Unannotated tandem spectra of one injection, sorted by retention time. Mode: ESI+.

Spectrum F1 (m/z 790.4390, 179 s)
155.081 (117), 217.135 (68), 229.154 (541), 233.127 (197), 261.122 (185), 286.177 (219), 383.232 (999), 384.231 (140), 530.299 (138), 562.265 (99)

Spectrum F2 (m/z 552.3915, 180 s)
70.068 (112), 183.148 (500), 184.144 (86), 209.131 (62), 211.144 (392), 212.149 (83), 229.154 (999), 304.172 (60), 306.210 (138), 325.235 (62)

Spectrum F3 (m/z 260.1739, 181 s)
147.075 (144), 148.068 (146), 159.070 (532), 162.058 (281), 172.078 (155), 175.064 (999), 176.065 (126), 186.099 (202), 188.075 (144), 202.093 (111)

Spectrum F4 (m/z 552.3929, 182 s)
86.103 (55), 183.152 (496), 195.114 (54), 211.144 (528), 212.144 (72), 229.157 (999), 306.216 (58), 308.201 (52), 342.249 (75), 343.242 (69)

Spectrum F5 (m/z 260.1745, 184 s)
130.068 (225), 147.072 (220), 158.058 (307), 159.064 (604), 162.049 (359), 172.080 (277), 175.063 (999), 176.070 (584), 186.090 (533), 188.070 (205)

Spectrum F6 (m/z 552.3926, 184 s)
70.065 (44), 183.149 (247), 211.143 (516), 229.156 (999), 230.157 (71), 296.238 (45), 324.229 (102), 337.159 (48), 419.350 (47), 422.266 (48)

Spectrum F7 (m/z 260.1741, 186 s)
159.070 (764), 162.056 (338), 172.076 (851), 175.066 (999), 176.067 (359), 184.077 (178), 186.090 (359), 188.072 (349), 199.096 (328), 258.150 (161)

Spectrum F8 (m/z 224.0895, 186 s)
152.048 (82), 154.052 (34), 170.065 (46), 179.063 (999), 180.063 (105), 181.080 (55), 196.085 (39), 197.067 (54), 207.057 (341), 208.059 (44)

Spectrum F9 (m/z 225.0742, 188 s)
120.046 (100), 170.067 (52), 171.061 (89), 178.031 (277), 179.061 (999), 180.063 (172), 181.137 (69), 197.070 (88), 207.056 (512), 208.069 (62)

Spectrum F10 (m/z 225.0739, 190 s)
120.048 (61), 130.043 (44), 152.050 (42), 153.042 (51), 171.060 (39), 178.034 (92), 179.061 (999), 180.063 (98), 207.057 (218), 208.060 (106)

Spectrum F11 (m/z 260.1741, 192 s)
144.048 (109), 146.062 (238), 147.069 (251), 158.058 (105), 159.071 (828), 162.059 (229), 175.064 (999), 176.065 (187), 186.090 (171), 188.075 (169)

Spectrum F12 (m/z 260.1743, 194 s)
146.062 (188), 147.067 (231), 158.065 (112), 159.071 (391), 162.056 (115), 172.077 (191), 175.064 (999), 176.067 (176), 186.088 (137), 188.065 (154)

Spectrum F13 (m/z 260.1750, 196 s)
146.061 (151), 147.070 (179), 159.070 (827), 172.081 (247), 175.063 (999), 176.072 (118), 186.091 (534), 188.071 (177), 198.090 (114), 258.151 (231)

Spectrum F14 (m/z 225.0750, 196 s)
120.049 (29), 152.052 (72), 170.061 (22), 179.060 (999), 179.866 (23), 180.067 (120), 197.073 (124), 203.046 (29), 207.059 (386), 208.065 (42)

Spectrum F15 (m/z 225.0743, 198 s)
128.049 (36), 152.054 (48), 170.065 (32), 171.055 (29), 179.062 (999), 180.064 (149), 181.074 (32), 197.072 (112), 207.058 (301), 208.060 (48)

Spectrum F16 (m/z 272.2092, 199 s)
159.069 (412), 170.057 (134), 172.076 (476), 184.079 (476), 185.083 (569), 186.095 (151), 204.064 (139), 237.030 (163), 256.807 (139), 270.182 (999)

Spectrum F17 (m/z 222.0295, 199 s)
105.073 (55), 152.054 (77), 153.041 (109), 171.051 (57), 176.016 (65), 179.061 (999), 191.031 (65), 192.143 (71), 197.069 (63), 207.057 (249)

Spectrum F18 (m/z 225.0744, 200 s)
152.051 (111), 153.051 (24), 159.069 (23), 171.058 (32), 179.061 (999), 180.063 (139), 181.072 (34), 197.072 (63), 207.056 (229), 208.059 (55)

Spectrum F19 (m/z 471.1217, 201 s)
98.065 (91), 150.091 (86), 239.094 (99), 244.137 (91), 247.048 (999), 248.050 (169), 253.051 (83), 254.066 (75), 366.149 (94), 379.204 (110)

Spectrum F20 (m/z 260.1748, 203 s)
146.064 (123), 147.069 (217), 159.068 (677), 160.074 (89), 162.054 (265), 172.073 (240), 175.064 (999), 176.066 (235), 186.091 (274), 188.073 (129)

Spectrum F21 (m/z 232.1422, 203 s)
144.047 (146), 145.059 (105), 147.062 (166), 158.060 (256), 159.071 (999), 160.070 (134), 162.059 (171), 172.077 (222), 175.061 (219), 186.093 (731)

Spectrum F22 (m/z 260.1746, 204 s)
146.060 (213), 147.066 (193), 159.069 (852), 162.058 (316), 172.076 (270), 175.063 (999), 176.070 (271), 186.087 (183), 188.071 (316), 189.075 (158)

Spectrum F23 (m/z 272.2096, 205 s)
67.054 (116), 159.068 (919), 172.072 (162), 175.067 (258), 184.077 (559), 185.082 (228), 188.065 (162), 198.099 (331), 213.127 (126), 270.188 (999)

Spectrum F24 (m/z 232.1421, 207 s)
146.062 (294), 147.067 (376), 174.053 (125), 175.062 (999), 176.064 (220), 186.065 (103), 188.074 (82), 218.082 (74), 227.106 (87), 230.171 (95)

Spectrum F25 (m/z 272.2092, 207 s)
159.071 (727), 160.073 (155), 172.077 (832), 175.059 (229), 181.094 (202), 184.076 (377), 185.082 (171), 188.074 (171), 198.092 (210), 270.185 (999)

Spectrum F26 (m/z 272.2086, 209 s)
146.067 (111), 159.067 (999), 168.085 (159), 172.077 (637), 173.088 (296), 175.066 (194), 184.077 (954), 185.086 (347), 215.118 (124), 270.188 (672)

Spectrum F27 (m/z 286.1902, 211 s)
146.061 (290), 159.068 (999), 175.064 (811), 183.070 (410), 184.073 (767), 186.054 (816), 188.073 (361), 198.089 (749), 268.166 (348), 270.180 (606)

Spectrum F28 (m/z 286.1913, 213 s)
146.066 (209), 147.061 (206), 159.068 (999), 162.056 (328), 175.065 (362), 184.074 (428), 186.058 (362), 188.073 (225), 198.093 (440), 240.130 (169)

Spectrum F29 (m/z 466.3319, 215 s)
158.081 (182), 209.132 (318), 213.166 (348), 227.149 (333), 309.254 (197), 318.192 (159), 319.244 (388), 337.254 (999), 338.262 (180), 412.285 (740)

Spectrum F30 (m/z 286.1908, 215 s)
158.061 (251), 159.068 (999), 172.081 (299), 175.064 (387), 184.077 (370), 185.085 (157), 188.069 (244), 198.093 (361), 200.069 (147), 270.190 (475)

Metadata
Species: Pseudomonas aeruginosa
Acquired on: microTOF LC
Genotype: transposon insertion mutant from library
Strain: PA14
Extract: ethyl acetate/methanol
Title: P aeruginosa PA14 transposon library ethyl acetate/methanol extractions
